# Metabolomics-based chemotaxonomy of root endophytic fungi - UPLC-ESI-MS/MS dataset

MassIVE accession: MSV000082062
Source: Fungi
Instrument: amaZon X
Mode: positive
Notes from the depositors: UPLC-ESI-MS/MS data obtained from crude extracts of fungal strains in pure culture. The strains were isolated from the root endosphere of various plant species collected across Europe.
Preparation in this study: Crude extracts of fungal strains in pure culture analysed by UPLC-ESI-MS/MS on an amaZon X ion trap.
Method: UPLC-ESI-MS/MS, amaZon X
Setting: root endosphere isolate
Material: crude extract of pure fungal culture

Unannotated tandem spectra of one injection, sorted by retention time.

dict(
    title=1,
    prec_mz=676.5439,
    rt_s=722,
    ms2=[(336.1573, 100), (563.2661, 97), (350.1706, 55), (549.2650, 50), (463.2719, 28), (564.2621, 25), (337.1073, 19), (449.2185, 15), (218.0953, 13), (354.1277, 12), (351.1815, 12), (550.2837, 11), (232.1226, 6), (236.0580, 6), (464.2492, 5), (368.1753, 4), (450.2576, 4), (219.1199, 3), (657.3298, 3), (196.0958, 3), (481.1777, 3), (250.0926, 3)]
)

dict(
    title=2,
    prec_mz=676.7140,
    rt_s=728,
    ms2=[(563.2773, 100), (336.1378, 88), (549.2667, 42), (463.2506, 31), (350.1378, 30), (564.2915, 27), (337.1414, 14), (449.2235, 12), (218.0396, 11), (351.1469, 11), (354.1658, 10), (232.1129, 7), (657.3837, 7), (550.2913, 7), (368.0831, 6), (658.2928, 5), (639.2945, 5), (659.2062, 5), (450.1948, 5), (481.2641, 4), (657.1219, 4), (464.2215, 4), (347.1835, 3), (367.1909, 3), (613.1743, 3), (565.3807, 3), (495.2125, 2), (236.1153, 2)]
)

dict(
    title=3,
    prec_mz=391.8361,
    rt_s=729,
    ms2=[(375.2518, 100), (373.2590, 40), (268.2006, 33), (323.2405, 33), (249.0840, 23), (295.0844, 23), (267.1177, 22), (251.0908, 21), (170.0843, 19), (355.3649, 19), (321.1575, 19), (204.0215, 17), (265.0280, 17), (362.7406, 17), (291.2567, 17), (215.0775, 17), (257.2093, 16), (322.2338, 16), (305.1165, 16), (224.2093, 15), (239.1156, 15), (197.2235, 15), (175.1370, 15), (374.2381, 14), (225.1400, 14), (163.2092, 14), (221.2230, 14), (194.9425, 14)]
)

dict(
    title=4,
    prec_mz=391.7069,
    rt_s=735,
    ms2=[(373.2134, 100), (375.2538, 76), (265.0770, 59), (374.2567, 34), (267.1080, 28), (239.0667, 24), (195.0409, 22), (321.0547, 21), (373.3392, 20), (215.2301, 19), (349.2024, 19), (223.0834, 19), (156.9923, 18), (225.1945, 18), (247.0810, 18), (251.0958, 17), (293.2114, 16), (179.0775, 16), (347.2367, 16), (249.0434, 15), (372.2407, 14), (207.0961, 14), (186.9321, 14), (307.2131, 13), (175.0089, 13), (335.2022, 12), (333.2095, 12), (204.1781, 12)]
)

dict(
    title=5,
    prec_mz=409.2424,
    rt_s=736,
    ms2=[(269.1585, 100), (229.1312, 95), (391.2645, 92), (211.1398, 71), (267.1311, 27), (171.0924, 25), (392.2858, 24), (169.1017, 22), (283.1961, 18), (227.1606, 17), (381.2931, 17), (255.1116, 15), (241.0991, 15), (270.1710, 13), (251.1687, 13), (230.1132, 13), (212.1441, 13), (225.1241, 12), (179.1248, 12), (183.1469, 12), (321.1666, 12), (295.1208, 12), (253.1147, 11), (265.1323, 11), (351.2319, 10), (307.1967, 10), (143.1439, 10), (281.1860, 9)]
)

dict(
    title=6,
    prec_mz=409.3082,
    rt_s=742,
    ms2=[(391.2283, 100), (229.1226, 44), (295.1160, 42), (211.0966, 38), (269.1251, 33), (267.1277, 33), (171.0694, 28), (392.2505, 26), (265.1119, 22), (283.1385, 19), (241.1019, 17), (201.1439, 17), (297.2076, 16), (225.0523, 16), (381.3103, 16), (183.0938, 14), (281.1517, 14), (365.2434, 14), (351.2619, 14), (333.2796, 13), (307.1265, 13), (239.1186, 12), (253.1313, 12), (282.0693, 11), (285.1402, 11), (390.2593, 11), (270.0695, 10), (159.1613, 10)]
)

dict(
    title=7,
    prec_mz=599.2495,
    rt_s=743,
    ms2=[(581.2908, 100), (461.1853, 62), (582.3035, 59), (580.3112, 35), (555.2720, 35), (443.2155, 23), (462.2785, 20), (579.3640, 19), (512.2814, 17), (563.2318, 16), (311.2922, 15), (409.2049, 15), (597.3043, 13), (463.2245, 12), (579.0331, 12), (449.1694, 11), (365.0641, 11), (389.2673, 11), (385.2031, 11), (517.2588, 10), (583.2556, 10), (253.0128, 10), (429.2285, 10), (467.2427, 10), (553.3022, 9), (561.3038, 9), (405.2118, 9), (365.3358, 8)]
)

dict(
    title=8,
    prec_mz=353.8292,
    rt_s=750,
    ms2=[(337.2431, 100), (335.1452, 34), (241.0385, 29), (297.2412, 27), (201.1273, 25), (186.1693, 24), (123.0869, 21), (257.1405, 18), (335.3701, 17), (187.1183, 17), (215.1513, 15), (227.1228, 14), (310.3299, 14), (217.1247, 13), (239.2063, 13), (203.0800, 13), (243.0980, 12), (245.1494, 11), (281.3196, 11), (225.9281, 10), (283.0874, 10), (175.2202, 10), (179.2032, 10), (183.2037, 9), (213.1531, 9), (281.0464, 9), (173.1180, 9), (279.1158, 8)]
)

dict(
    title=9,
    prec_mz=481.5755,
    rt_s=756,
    ms2=[(357.1855, 100), (355.2021, 29), (435.3243, 15), (465.2914, 14), (463.3765, 9), (356.1845, 6), (436.3585, 5), (462.2069, 5), (464.2014, 5), (444.2597, 4), (453.2357, 3), (240.2557, 3), (445.2775, 3), (283.1118, 3), (241.1992, 2), (338.1165, 2)]
)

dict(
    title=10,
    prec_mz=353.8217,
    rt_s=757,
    ms2=[(335.2093, 100), (325.2913, 66), (199.0798, 27), (297.2035, 25), (279.1668, 24), (241.1745, 22), (326.2258, 21), (337.1874, 18), (185.0917, 17), (215.1043, 16), (203.1318, 16), (265.1641, 16), (336.2235, 16), (201.1097, 16), (223.1123, 15), (225.1074, 15), (187.1599, 14), (209.0819, 14), (334.2458, 13), (227.2031, 12), (123.0833, 12), (259.1387, 12), (255.1186, 11), (311.1637, 11), (293.1342, 10), (245.1665, 10), (169.1943, 10), (171.0749, 10)]
)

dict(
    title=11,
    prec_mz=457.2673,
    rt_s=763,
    ms2=[(437.3050, 100), (438.2992, 53), (439.2750, 24), (256.1132, 10), (341.2123, 9), (285.2386, 9), (270.1089, 8), (284.2109, 7), (419.3319, 7), (440.3866, 7), (298.1366, 7), (312.1896, 7), (340.2161, 7), (326.1698, 6), (421.2566, 6), (411.3192, 6), (412.3959, 5), (327.2403, 5), (228.1225, 5), (368.2328, 5), (413.2874, 4), (342.2108, 4), (382.2210, 4), (420.3134, 4), (422.2614, 4), (397.2419, 4), (339.2921, 4), (315.2126, 4)]
)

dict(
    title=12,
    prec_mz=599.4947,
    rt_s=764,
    ms2=[(581.3720, 100), (580.3547, 39), (555.1765, 24), (583.3207, 22), (582.1790, 17), (221.0265, 16), (582.4409, 15), (563.2949, 15), (499.1651, 14), (538.1424, 13), (535.9906, 13), (417.4359, 13), (337.2444, 13), (556.0258, 13), (512.3572, 12), (451.2583, 12), (411.2199, 11), (399.2169, 11), (401.3436, 10), (349.1765, 10), (565.2734, 10), (305.1529, 10), (385.0836, 9), (321.2706, 9), (427.1220, 9), (333.1354, 8), (317.1440, 8), (579.2087, 8)]
)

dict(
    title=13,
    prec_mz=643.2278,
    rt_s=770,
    ms2=[(623.3192, 100), (625.3184, 74), (624.2945, 46), (626.4078, 39), (556.2649, 29), (475.2081, 24), (335.0881, 20), (599.2407, 20), (347.1518, 20), (331.1892, 17), (514.3741, 17), (641.2971, 16), (605.2369, 15), (459.2871, 15), (531.3491, 14), (613.4025, 13), (634.3371, 13), (478.3819, 12), (583.2740, 12), (625.4844, 12), (319.0378, 12), (624.4833, 11), (597.1049, 11), (609.0433, 11), (453.2844, 11), (608.3835, 11), (598.2609, 11), (614.2528, 11)]
)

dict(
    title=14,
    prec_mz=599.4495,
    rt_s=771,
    ms2=[(581.2632, 100), (582.4137, 52), (580.3151, 36), (563.3342, 33), (583.3598, 29), (555.2437, 25), (293.1944, 25), (539.2490, 24), (307.1737, 23), (467.2939, 23), (517.3085, 20), (527.4365, 18), (413.2833, 17), (447.3332, 16), (511.1893, 15), (491.1903, 15), (331.2520, 15), (383.3061, 14), (525.3376, 14), (545.1857, 13), (449.4010, 13), (513.2331, 13), (554.3206, 13), (380.1947, 12), (429.3804, 12), (493.0220, 11), (537.2442, 11), (565.3632, 11)]
)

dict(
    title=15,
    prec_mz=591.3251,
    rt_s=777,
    ms2=[(411.3349, 100), (236.0556, 32), (553.3381, 27), (412.3243, 23), (429.3417, 22), (589.3359, 19), (573.2399, 19), (554.3171, 13), (574.4636, 11), (445.2296, 10), (393.2259, 9), (571.2968, 9), (395.2888, 9), (430.3765, 8), (517.2546, 6), (529.2494, 6), (237.1236, 6), (441.2756, 6), (575.3450, 6), (324.1210, 5), (551.0141, 5), (279.1264, 5), (407.1723, 5), (264.7718, 5), (572.3170, 5), (463.1862, 5), (546.3823, 4), (557.2651, 4)]
)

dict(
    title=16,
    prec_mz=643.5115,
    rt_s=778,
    ms2=[(623.3844, 100), (625.3161, 81), (626.3932, 73), (624.3420, 58), (567.3630, 35), (607.4003, 32), (599.2076, 30), (331.1068, 17), (455.2837, 16), (606.2839, 16), (568.3699, 14), (333.1912, 13), (347.2180, 13), (581.2793, 12), (315.1989, 11), (608.4211, 10), (627.2908, 10), (514.2967, 10), (457.4605, 9), (605.3363, 9), (471.3172, 8), (641.3869, 8), (556.2283, 8), (195.0069, 8), (493.1683, 7), (598.3547, 7), (454.3589, 7), (316.1654, 7)]
)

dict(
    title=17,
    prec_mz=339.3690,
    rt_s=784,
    ms2=[(321.2926, 100), (303.2822, 31), (255.1862, 17), (322.2677, 17), (241.1514, 11), (304.2878, 10), (199.1582, 7), (185.0870, 7), (237.2817, 7), (269.1956, 6), (283.2266, 6), (209.1379, 5), (149.0993, 5), (213.1504, 5), (251.1967, 4), (219.2511, 4), (227.1113, 4), (157.1270, 4), (135.1053, 4), (177.1458, 3), (181.1913, 3), (171.0832, 3), (163.1384, 3), (153.1176, 3), (247.2554, 3), (319.0843, 3), (183.0212, 3), (195.2014, 3)]
)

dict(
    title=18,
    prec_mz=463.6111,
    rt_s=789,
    ms2=[(355.1939, 100), (207.0510, 49), (445.2500, 42), (356.1996, 27), (444.3174, 12), (446.2679, 12), (447.2245, 11), (337.0484, 10), (421.2786, 6), (208.0745, 5), (420.2522, 5), (417.1890, 5), (448.2405, 5), (381.2632, 4), (391.2115, 4), (137.0542, 4), (426.2988, 3), (431.3230, 3), (307.0894, 3), (397.3511, 3), (255.1628, 3), (251.2071, 3), (427.2732, 3), (380.2078, 3), (404.2726, 3), (199.1095, 3), (354.6800, 3), (339.2031, 3)]
)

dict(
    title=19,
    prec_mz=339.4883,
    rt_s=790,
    ms2=[(321.2407, 100), (283.2181, 54), (227.1278, 38), (303.2744, 28), (269.1621, 27), (255.1958, 27), (215.1550, 24), (229.1239, 23), (241.1617, 19), (217.1869, 18), (189.1458, 18), (149.1264, 18), (121.0781, 16), (135.1009, 16), (203.1610, 15), (213.1037, 15), (243.1169, 15), (201.1354, 15), (187.0392, 14), (163.1315, 13), (185.1382, 13), (161.0561, 12), (297.2294, 12), (257.2578, 12), (199.1269, 11), (147.1795, 11), (173.1176, 10), (133.0529, 9)]
)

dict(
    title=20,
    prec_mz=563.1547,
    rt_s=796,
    ms2=[(379.2562, 100), (544.3821, 45), (561.3992, 42), (546.5201, 38), (545.3735, 31), (380.3120, 31), (493.3494, 26), (517.2931, 21), (204.9971, 20), (309.3314, 20), (309.0125, 18), (477.2005, 18), (543.2968, 17), (433.1707, 16), (523.1782, 16), (552.2639, 15), (250.9343, 15), (409.1489, 15), (377.2417, 14), (450.0223, 14), (533.3237, 13), (432.3404, 13), (399.1477, 12), (289.8032, 12), (453.4318, 12), (480.2683, 12), (499.4126, 12), (497.3031, 11)]
)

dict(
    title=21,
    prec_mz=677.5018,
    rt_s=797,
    ms2=[(675.4510, 100), (315.1553, 81), (314.1877, 76), (385.1817, 48), (659.4611, 24), (386.1529, 20), (660.4357, 14), (316.1254, 13), (445.1394, 13), (657.5444, 11), (243.0339, 10), (444.3052, 9), (639.3878, 9), (457.3402, 9), (406.1785, 8), (531.3374, 8), (658.2902, 8), (387.1744, 8), (589.2463, 7), (344.2573, 7), (631.3860, 7), (643.4763, 7), (503.3895, 7), (313.2363, 6), (455.3656, 6), (381.2276, 6), (641.1368, 6), (420.2889, 6)]
)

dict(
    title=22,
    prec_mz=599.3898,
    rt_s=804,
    ms2=[(581.3552, 100), (555.1855, 46), (580.2850, 32), (579.3729, 32), (582.3105, 27), (537.2094, 22), (568.3046, 19), (429.5150, 16), (469.3258, 15), (580.8157, 15), (481.3531, 15), (213.1787, 14), (597.2731, 13), (467.2122, 13), (411.2763, 13), (564.3296, 12), (565.3004, 11), (413.3253, 10), (449.2458, 10), (393.1887, 10), (335.1756, 10), (375.2694, 10), (483.2919, 10), (406.2093, 10), (561.2286, 10), (307.1657, 10), (470.2881, 10), (331.1806, 9)]
)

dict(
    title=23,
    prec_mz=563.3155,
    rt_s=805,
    ms2=[(545.2968, 100), (543.3332, 97), (379.2854, 78), (561.3922, 77), (544.3873, 76), (493.3481, 66), (546.2715, 65), (477.2430, 50), (433.2285, 49), (279.2716, 41), (449.3619, 41), (435.1934, 40), (517.2605, 38), (518.1895, 35), (205.0774, 34), (297.1838, 30), (527.3180, 28), (547.1776, 28), (391.1224, 27), (494.3845, 26), (476.2233, 25), (521.3301, 24), (383.2786, 23), (458.7361, 22), (499.2517, 22), (519.2402, 22), (504.4322, 21), (553.1901, 20)]
)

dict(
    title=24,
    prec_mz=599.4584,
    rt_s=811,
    ms2=[(581.3680, 100), (583.4144, 65), (555.2499, 61), (580.2756, 51), (582.3901, 50), (588.6816, 36), (563.3912, 34), (413.1952, 33), (431.2272, 32), (521.1894, 29), (291.1171, 28), (429.2938, 26), (299.1617, 26), (415.3349, 26), (564.4774, 26), (333.2150, 25), (511.3680, 25), (557.0983, 23), (263.1976, 23), (199.1642, 23), (307.1243, 23), (337.1159, 23), (565.2793, 22), (583.1794, 21), (562.4302, 21), (317.1384, 20), (405.2207, 20), (580.4993, 20)]
)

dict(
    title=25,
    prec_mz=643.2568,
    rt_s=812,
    ms2=[(331.1586, 100), (623.3522, 91), (624.3665, 53), (625.3114, 43), (626.3575, 29), (471.3765, 28), (349.1724, 26), (599.2933, 24), (641.3452, 19), (195.0399, 18), (477.3337, 16), (445.3492, 16), (556.1816, 14), (332.1500, 14), (605.3617, 13), (348.2453, 13), (479.3086, 11), (606.4277, 10), (609.3798, 10), (363.1751, 10), (347.1541, 9), (469.3106, 9), (279.0078, 9), (453.2007, 9), (581.3199, 8), (581.1172, 8), (443.2234, 8), (580.4382, 8)]
)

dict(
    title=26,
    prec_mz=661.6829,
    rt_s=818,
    ms2=[(489.2980, 100), (495.2280, 73), (543.3186, 61), (254.0108, 60), (624.3370, 53), (491.3156, 51), (481.5199, 51), (365.0692, 43), (628.1530, 42), (343.1290, 42), (363.1324, 40), (642.1180, 38), (333.1155, 37), (626.3670, 37), (643.2180, 36), (381.1518, 36), (252.9936, 36), (589.3512, 36), (335.3351, 34), (449.2678, 32), (617.3461, 31), (555.2115, 31), (489.7738, 30), (643.0239, 29), (644.3900, 29), (482.3032, 29), (590.1156, 29), (534.2719, 28)]
)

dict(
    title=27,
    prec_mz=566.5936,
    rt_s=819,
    ms2=[(387.2573, 100), (341.2755, 77), (387.7213, 63), (388.2124, 39), (551.3901, 19), (386.2549, 13), (489.2384, 12), (507.2553, 11), (389.1336, 10), (491.1981, 9), (342.2227, 9), (388.6716, 7), (509.1280, 7), (411.0843, 6), (342.3993, 5), (435.2409, 5), (381.0846, 5), (529.1082, 5), (393.1324, 5), (548.1399, 4), (353.9926, 4), (418.2274, 4), (415.1921, 4), (481.3345, 4), (254.0739, 4), (255.0557, 4), (309.1797, 4), (385.3341, 4)]
)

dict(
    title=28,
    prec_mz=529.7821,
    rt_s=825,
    ms2=[(483.2261, 100), (510.3855, 76), (185.1193, 64), (286.0533, 63), (417.2747, 53), (501.2099, 47), (173.0218, 44), (485.1938, 43), (486.2502, 42), (427.0531, 39), (484.0578, 39), (465.7719, 35), (359.0844, 33), (299.9686, 32), (372.3654, 31), (510.1163, 31), (494.5257, 28), (314.1777, 27), (378.2407, 26), (263.1470, 26), (511.2404, 25), (498.5847, 24), (336.1466, 23), (521.7405, 22), (370.3345, 22), (296.0844, 21), (471.3414, 21), (369.2721, 19)]
)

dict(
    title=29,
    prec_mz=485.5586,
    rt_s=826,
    ms2=[(255.1250, 100), (465.2201, 24), (439.2054, 23), (454.3527, 21), (213.0755, 19), (427.3768, 16), (359.2670, 13), (464.1786, 13), (467.7717, 12), (409.1154, 11), (248.0853, 11), (315.1438, 11), (355.3349, 10), (393.3949, 10), (305.1260, 9), (209.0845, 9), (287.1157, 9), (482.3663, 8), (353.2718, 8), (422.0539, 8), (474.0844, 8), (357.1866, 8), (190.0655, 8), (271.2092, 8), (228.0219, 7), (457.3658, 7), (371.1783, 7), (420.4906, 7)]
)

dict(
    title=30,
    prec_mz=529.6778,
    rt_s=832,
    ms2=[(510.4188, 100), (483.2506, 95), (511.3195, 93), (512.3506, 69), (495.3667, 48), (484.2938, 47), (471.3661, 47), (313.0973, 42), (492.3479, 38), (485.3247, 36), (524.4596, 32), (487.4207, 32), (443.2373, 32), (484.7073, 30), (317.0129, 29), (457.1474, 28), (508.0860, 27), (466.2655, 27), (160.0215, 24), (503.1779, 24), (465.2195, 24), (269.0593, 22), (395.2910, 22), (195.9906, 22), (373.2083, 22), (484.0110, 22), (513.3835, 21), (485.7326, 21)]
)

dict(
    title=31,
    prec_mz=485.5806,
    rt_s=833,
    ms2=[(255.1586, 100), (467.1152, 60), (394.4073, 60), (467.3192, 44), (256.1754, 43), (422.3109, 32), (466.2556, 32), (421.4533, 32), (228.1097, 30), (440.2338, 28), (314.9911, 28), (332.1786, 28), (305.1675, 26), (196.9175, 25), (205.0013, 24), (469.2736, 24), (443.2395, 23), (389.3973, 21), (467.7433, 21), (458.2145, 21), (441.2274, 20), (292.2672, 20), (359.2073, 19), (468.3161, 19), (365.2195, 19), (189.0218, 18), (311.1970, 18), (325.7091, 18)]
)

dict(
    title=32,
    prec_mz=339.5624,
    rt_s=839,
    ms2=[(283.1719, 100), (229.1814, 77), (215.1551, 63), (269.1793, 63), (243.1918, 58), (255.1448, 46), (217.1480, 39), (173.0953, 36), (201.1408, 36), (227.1433, 29), (297.2400, 27), (257.1677, 26), (241.1346, 26), (177.1837, 26), (284.1768, 25), (213.1792, 25), (189.1572, 24), (159.1224, 24), (187.1841, 24), (163.1546, 23), (175.1513, 20), (203.1738, 20), (231.1961, 19), (161.1326, 19), (121.1110, 18), (230.1403, 18), (149.1289, 18), (191.1734, 15)]
)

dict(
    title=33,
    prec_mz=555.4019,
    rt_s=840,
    ms2=[(536.4458, 100), (537.3043, 85), (511.2389, 75), (538.4812, 67), (477.3449, 42), (538.2318, 42), (535.3383, 41), (421.2954, 38), (536.0322, 36), (537.4780, 34), (297.2090, 30), (310.2542, 29), (493.3130, 29), (299.1066, 25), (553.4098, 25), (519.4474, 24), (539.2936, 23), (538.9574, 21), (371.1700, 20), (423.0909, 19), (281.1103, 19), (284.2285, 19), (518.3831, 18), (283.1274, 18), (519.2168, 17), (327.1332, 16), (516.7719, 16), (523.3519, 16)]
)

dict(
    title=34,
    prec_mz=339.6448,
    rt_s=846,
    ms2=[(283.2299, 100), (229.1561, 59), (215.1702, 53), (269.2031, 51), (147.1046, 46), (257.1964, 45), (255.2053, 42), (243.1221, 38), (161.1373, 37), (159.1126, 36), (201.1405, 35), (177.1925, 33), (173.0865, 33), (189.1129, 30), (163.1383, 29), (231.1804, 28), (217.0824, 27), (241.2070, 25), (227.1076, 25), (149.1319, 25), (203.1196, 25), (213.1799, 22), (187.1432, 21), (321.2612, 20), (123.1408, 20), (109.0623, 20), (191.1674, 19), (171.0967, 18)]
)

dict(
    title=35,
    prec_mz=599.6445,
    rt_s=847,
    ms2=[(582.5169, 100), (580.4052, 81), (583.4419, 72), (581.3864, 58), (565.2986, 31), (555.1954, 26), (307.2149, 20), (289.1425, 20), (511.3754, 19), (467.2431, 17), (395.2973, 15), (301.1719, 14), (372.1784, 13), (415.2196, 12), (337.2096, 12), (548.4772, 12), (498.1104, 12), (512.2665, 11), (543.4288, 11), (563.5105, 11), (420.8059, 11), (372.8973, 10), (557.2926, 10), (275.1469, 10), (527.4622, 10), (563.2676, 10), (405.2601, 10), (352.1060, 10)]
)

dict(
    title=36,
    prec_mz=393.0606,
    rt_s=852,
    ms2=[(149.0128, 100), (279.0846, 35), (166.9698, 28), (281.1309, 27), (260.2017, 16), (149.9557, 11), (260.8590, 8), (113.0893, 8), (259.8650, 6), (365.3359, 4), (374.3040, 4), (114.0844, 3), (168.0489, 3), (280.0230, 3), (319.3033, 2), (278.3004, 2)]
)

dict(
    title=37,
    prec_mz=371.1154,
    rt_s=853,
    ms2=[(129.0513, 100), (147.0403, 53), (258.8847, 42), (259.1049, 36), (111.0660, 32), (240.9746, 31), (351.2248, 8), (352.2905, 5), (267.1060, 4), (129.9849, 4), (325.1861, 4), (147.9206, 3), (259.7864, 3), (240.1763, 3), (268.2697, 3), (239.7482, 3), (257.2028, 3), (353.2096, 2), (187.0842, 2), (217.0347, 2), (123.1469, 2), (355.0369, 2), (271.2071, 2)]
)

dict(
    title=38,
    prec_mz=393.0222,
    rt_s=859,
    ms2=[(148.9815, 100), (279.1255, 27), (281.1389, 21), (166.9674, 18), (278.7984, 13), (149.9968, 12), (260.3261, 11), (280.0466, 9), (113.1093, 8), (268.1274, 8), (375.3013, 8), (260.7449, 7), (267.1539, 7), (373.3730, 6), (265.0693, 5), (333.1843, 5), (151.0383, 4), (237.0700, 4), (199.0544, 4), (374.2684, 4), (112.8449, 4), (293.1117, 4), (269.0918, 3), (225.1503, 3), (248.1284, 3), (349.2882, 3), (253.0912, 3), (195.0448, 2)]
)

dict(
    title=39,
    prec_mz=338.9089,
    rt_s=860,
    ms2=[(321.2646, 100), (303.2668, 94), (322.2663, 22), (149.1465, 17), (304.2451, 14), (163.1535, 13), (255.2215, 11), (135.1353, 10), (207.1748, 10), (229.1172, 9), (198.2414, 9), (177.1016, 8), (123.1174, 8), (121.1211, 8), (109.1288, 8), (268.1409, 7), (205.1091, 7), (191.1412, 7), (227.1789, 7), (282.2401, 7), (187.0821, 7), (283.0878, 6), (240.1968, 6), (247.1845, 6), (203.0814, 6), (269.1318, 6), (107.1466, 5), (226.1762, 5)]
)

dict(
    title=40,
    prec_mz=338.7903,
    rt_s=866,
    ms2=[(321.2894, 100), (303.3104, 70), (304.2583, 24), (322.2210, 18), (269.1542, 14), (135.0504, 14), (257.1331, 14), (297.2772, 12), (121.0985, 12), (149.1270, 12), (255.1267, 11), (283.1708, 11), (177.2014, 11), (145.0909, 10), (163.0790, 10), (201.2009, 9), (265.1995, 9), (215.2162, 9), (205.0877, 8), (243.1658, 8), (111.1346, 8), (229.1855, 7), (203.1060, 7), (247.1382, 7), (225.1740, 7), (191.1423, 6), (123.0950, 6), (282.2046, 6)]
)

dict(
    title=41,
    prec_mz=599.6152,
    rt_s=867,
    ms2=[(371.2044, 100), (313.1363, 35), (329.1588, 20), (372.1712, 14), (555.3058, 8), (432.2713, 8), (330.1322, 7), (581.4300, 7), (449.2210, 7), (314.1597, 6), (271.1287, 6), (553.2294, 6), (583.2321, 5), (301.1730, 4), (582.5060, 4), (393.2534, 4), (427.1587, 4), (484.3241, 4), (433.2959, 4), (265.1778, 4), (562.3458, 4), (545.2253, 4), (229.0218, 4), (582.2909, 4), (451.2233, 3), (581.2379, 3), (527.5824, 3), (379.2168, 3)]
)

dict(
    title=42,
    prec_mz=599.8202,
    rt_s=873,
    ms2=[(371.1766, 100), (555.1862, 72), (432.1810, 67), (581.3523, 41), (580.2687, 33), (556.3237, 27), (583.3252, 26), (527.4675, 25), (484.4325, 23), (329.0400, 22), (467.1903, 22), (562.2749, 21), (539.3354, 21), (418.3656, 17), (582.3762, 17), (372.2133, 17), (407.2825, 15), (313.0989, 14), (317.1156, 14), (517.3376, 14), (405.1424, 14), (565.4446, 14), (283.1245, 13), (478.2545, 12), (319.3032, 12), (449.0573, 12), (320.2412, 12), (265.2214, 12)]
)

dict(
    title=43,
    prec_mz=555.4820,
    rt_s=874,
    ms2=[(536.4783, 100), (313.1886, 84), (298.3068, 77), (537.4352, 45), (299.2240, 34), (443.3057, 22), (511.2483, 21), (537.1082, 19), (538.4376, 18), (271.0559, 16), (539.2167, 16), (494.1508, 15), (520.4899, 13), (509.3309, 13), (536.0297, 13), (311.3083, 12), (423.2014, 12), (314.1854, 11), (493.1822, 10), (538.2421, 10), (512.3566, 10), (310.1829, 10), (547.1156, 10), (283.1967, 9), (355.1249, 9), (427.2406, 9), (327.1474, 9), (539.4273, 9)]
)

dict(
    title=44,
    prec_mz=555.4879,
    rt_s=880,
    ms2=[(298.2906, 100), (536.4562, 78), (443.3064, 69), (511.2440, 41), (371.0743, 34), (537.4410, 27), (355.2148, 26), (299.3123, 21), (493.2172, 20), (424.7405, 18), (537.2257, 17), (282.3002, 15), (532.9298, 13), (449.1230, 13), (415.2492, 13), (544.7070, 12), (327.2300, 12), (361.0800, 12), (553.5000, 12), (300.1608, 12), (430.3099, 12), (539.0970, 11), (538.4133, 11), (314.9600, 11), (381.1781, 11), (356.1923, 11), (335.3969, 11), (261.2734, 10)]
)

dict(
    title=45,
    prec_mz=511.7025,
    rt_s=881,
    ms2=[(255.1253, 100), (197.1151, 22), (256.0564, 19), (213.0700, 15), (256.2676, 9), (493.2396, 7), (283.3217, 7), (379.1714, 6), (327.2547, 5), (283.0247, 5), (507.3260, 4), (477.3219, 4), (465.1391, 4), (495.3107, 3), (449.2718, 3), (483.2082, 3), (401.2407, 3), (467.1314, 3), (453.2924, 3), (494.3267, 3), (311.1917, 3), (400.3213, 2), (274.1780, 2), (386.0531, 2), (440.2364, 2), (357.1630, 2), (492.2480, 2), (284.2977, 2)]
)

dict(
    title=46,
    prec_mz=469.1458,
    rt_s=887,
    ms2=[(467.2180, 100), (172.1282, 24), (216.0358, 13), (197.9677, 12), (450.4440, 8), (447.2721, 7), (451.3362, 7), (424.2340, 7), (449.4824, 6), (259.0534, 6), (270.1090, 5), (395.2718, 5), (201.0321, 5), (450.9797, 5), (341.2404, 5), (423.0907, 4), (323.1782, 4), (351.2717, 4), (426.4899, 4), (279.1973, 4), (293.1780, 4), (375.1783, 3), (300.1472, 3), (349.0710, 3), (450.0655, 3), (242.8657, 3), (355.9279, 3), (243.2015, 3)]
)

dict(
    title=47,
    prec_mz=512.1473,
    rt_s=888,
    ms2=[(422.4661, 100), (255.1209, 66), (240.2310, 32), (256.2802, 13), (467.1855, 10), (422.7263, 10), (197.0517, 9), (493.0911, 9), (283.2155, 7), (499.9308, 6), (494.3108, 6), (303.0748, 5), (449.2002, 5), (423.2023, 5), (477.3355, 5), (468.2598, 4), (371.0312, 4), (195.0399, 4), (465.2133, 4), (495.1868, 4), (287.9281, 4), (500.7763, 4), (311.1339, 4), (453.3961, 4), (215.1156, 4), (271.2090, 4), (214.2093, 4), (253.0406, 3)]
)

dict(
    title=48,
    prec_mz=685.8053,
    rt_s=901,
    ms2=[(599.3025, 100), (664.9288, 49), (683.4117, 46), (513.2715, 45), (403.2273, 40), (601.1470, 37), (405.2311, 35), (683.6509, 34), (533.2405, 29), (651.2730, 28), (404.2106, 26), (667.3347, 24), (313.1157, 21), (666.3117, 20), (227.0842, 16), (414.8968, 15), (514.3201, 15), (345.1472, 15), (508.4574, 15), (493.1467, 15), (668.9918, 14), (445.2094, 14), (667.5540, 14), (331.0218, 12), (404.3646, 12), (644.3354, 12), (515.3258, 10), (286.9907, 10)]
)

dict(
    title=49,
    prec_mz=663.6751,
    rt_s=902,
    ms2=[(607.3022, 100), (551.2919, 90), (552.2664, 35), (608.2828, 31), (495.2806, 30), (496.2297, 21), (607.6356, 5), (497.3465, 5), (553.2106, 4), (552.8121, 3)]
)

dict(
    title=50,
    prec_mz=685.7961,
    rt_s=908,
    ms2=[(345.0533, 100), (666.7625, 75), (666.4169, 58), (334.8344, 56), (629.1780, 55), (599.2337, 54), (624.3034, 52), (403.0882, 52), (493.3372, 39), (372.1782, 37), (315.0532, 36), (355.1780, 34), (667.4903, 34), (519.4506, 32), (369.1154, 32), (515.3110, 31), (332.8971, 31), (565.4602, 31), (420.0843, 30), (600.2095, 29), (497.2745, 27), (651.4105, 26), (282.1780, 25), (483.2124, 24), (537.1160, 23), (651.2089, 22), (571.2406, 21), (513.3967, 19)]
)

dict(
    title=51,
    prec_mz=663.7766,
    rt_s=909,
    ms2=[(607.3263, 100), (551.2935, 90), (552.2586, 34), (608.2764, 28), (495.2590, 25), (496.2141, 21), (553.3160, 8), (551.8555, 4), (497.2076, 3), (490.4745, 3), (609.2910, 2)]
)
